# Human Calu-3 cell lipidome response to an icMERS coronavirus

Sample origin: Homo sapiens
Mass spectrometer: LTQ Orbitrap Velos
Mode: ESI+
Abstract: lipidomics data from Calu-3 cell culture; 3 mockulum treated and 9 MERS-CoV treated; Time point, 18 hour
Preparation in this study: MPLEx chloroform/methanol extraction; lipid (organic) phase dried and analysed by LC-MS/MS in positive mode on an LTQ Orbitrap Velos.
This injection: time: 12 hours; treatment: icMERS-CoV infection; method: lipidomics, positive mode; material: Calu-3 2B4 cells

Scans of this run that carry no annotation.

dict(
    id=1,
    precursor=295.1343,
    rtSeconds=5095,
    peaks={97.071: 7, 165.071: 6, 179.095: 8, 181.089: 4, 183.102: 5, 193.141: 6, 207.084: 8, 221.211: 7, 235.121: 23, 236.283: 4, 237.066: 40, 249.203: 6, 251.219: 7, 253.111: 9, 259.142: 13, 276.335: 8, 277.230: 100, 278.249: 9}
)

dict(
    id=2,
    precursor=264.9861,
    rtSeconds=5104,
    peaks={80.927: 4, 95.120: 5, 109.078: 8, 122.989: 5, 135.056: 5, 137.077: 5, 149.105: 6, 151.134: 7, 163.070: 5, 177.123: 5, 191.057: 5, 205.097: 11, 207.053: 5, 222.108: 4, 229.175: 5, 246.142: 13, 247.175: 100, 248.043: 6}
)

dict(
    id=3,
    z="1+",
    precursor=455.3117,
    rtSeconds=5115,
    peaks={267.148: 9, 315.150: 25, 325.139: 10, 329.213: 19, 358.997: 11, 367.275: 17, 370.035: 14, 371.058: 27, 372.975: 28, 381.217: 14, 394.739: 9, 395.340: 30, 396.164: 9, 397.182: 18, 413.369: 11, 419.339: 15, 437.197: 100, 438.262: 25}
)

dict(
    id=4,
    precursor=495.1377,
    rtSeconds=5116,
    peaks={259.064: 100, 383.140: 13, 439.202: 44}
)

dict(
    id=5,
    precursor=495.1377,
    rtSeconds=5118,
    peaks={259.077: 100, 383.177: 5, 413.310: 10, 435.262: 14, 437.255: 7, 439.275: 82, 476.512: 9, 477.452: 21}
)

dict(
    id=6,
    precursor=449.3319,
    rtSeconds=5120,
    peaks={141.102: 20, 142.027: 14, 143.066: 7, 289.141: 9, 290.208: 23, 291.144: 15, 309.235: 11, 361.309: 8, 367.080: 13, 375.414: 9, 387.297: 7, 389.212: 36, 390.198: 13, 391.297: 23, 403.290: 7, 413.394: 8, 431.359: 100, 432.340: 14}
)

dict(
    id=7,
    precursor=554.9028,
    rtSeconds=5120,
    peaks={104.992: 13, 133.085: 16, 181.083: 8, 197.015: 7, 235.140: 9, 251.125: 8, 257.997: 7, 313.182: 10, 325.164: 9, 363.284: 7, 379.269: 7, 383.199: 8, 384.369: 9, 436.936: 100, 495.295: 18, 503.099: 8, 520.604: 8, 550.250: 7}
)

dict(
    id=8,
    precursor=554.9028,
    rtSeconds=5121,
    peaks={373.138: 7, 423.389: 7, 425.291: 8, 467.282: 9, 469.320: 14, 470.276: 22, 472.362: 15, 473.117: 17, 481.356: 10, 494.441: 22, 495.211: 60, 496.199: 11, 497.161: 49, 519.260: 7, 536.430: 36, 537.538: 100, 538.506: 16, 546.900: 7}
)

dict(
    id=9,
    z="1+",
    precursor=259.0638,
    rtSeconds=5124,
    peaks={156.850: 35, 174.039: 6, 175.826: 7, 177.055: 15, 183.084: 6, 185.106: 4, 187.142: 6, 199.156: 25, 201.018: 16, 203.150: 4, 213.176: 4, 215.126: 5, 216.234: 5, 217.026: 100, 231.130: 6, 240.167: 8, 241.132: 50, 242.163: 15}
)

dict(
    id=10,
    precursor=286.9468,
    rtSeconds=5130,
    peaks={104.992: 100, 177.067: 8}
)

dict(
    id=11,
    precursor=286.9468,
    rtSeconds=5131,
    peaks={104.926: 100, 155.123: 4, 177.077: 8, 202.033: 4, 205.077: 18, 209.069: 5, 213.241: 7, 226.135: 5, 227.219: 18, 229.010: 23, 241.245: 7, 243.157: 8, 245.181: 6, 257.143: 4, 268.255: 17, 269.236: 31}
)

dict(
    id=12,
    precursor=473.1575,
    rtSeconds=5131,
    peaks={103.075: 13, 104.992: 13, 107.966: 4, 116.969: 7, 195.036: 72, 237.083: 48, 296.940: 9, 319.109: 5, 361.157: 32, 417.219: 100, 439.066: 4}
)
